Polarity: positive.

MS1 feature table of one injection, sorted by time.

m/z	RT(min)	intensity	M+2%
173.134	2.72	3.8e1	-
132.106	2.72	1.9e1	-
158.965	2.73	7.0e1	-
331.200	2.73	2.2e1	-
279.143	2.74	5.1e1	-
171.033	2.76	1.6e1	-
219.056	2.77	6.1e1	-
114.973	2.77	1.8e1	-
243.141	2.78	3.9e1	-
128.956	2.80	3.8e1	-
143.119	2.87	1.7e1	-
128.954	2.89	4.4e1	-
179.130	2.90	2.2e1	-
335.118	2.92	5.2e1	-
342.224	2.93	7.1e1	-
614.230	2.93	1.9e1	-
135.105	2.93	6.0e1	-
470.142	2.94	1.4e1	-
111.986	2.95	1.7e1	-
359.231	2.95	1.4e1	-
130.971	2.96	5.2e1	-
332.229	2.96	3.2e1	-
114.978	2.96	1.4e1	-
128.956	2.98	4.1e1	-
102.095	3.00	2.2e1	-
115.970	3.01	1.5e1	-
155.004	3.01	1.3e1	-
158.007	3.02	1.6e1	-
239.152	3.03	1.5e1	-
757.176	3.03	1.4e1	-
111.022	3.04	2.4e1	-
584.217	3.05	3.3e1	-
186.962	3.06	2.8e1	-
112.960	3.06	1.2e1	-
253.125	3.09	7.0e1	-
112.019	3.09	1.3e1	-
155.003	3.10	1.3e1	-
102.095	3.10	1.3e1	-
141.966	3.12	5.6e1	-
265.166	3.13	6.8e1	-
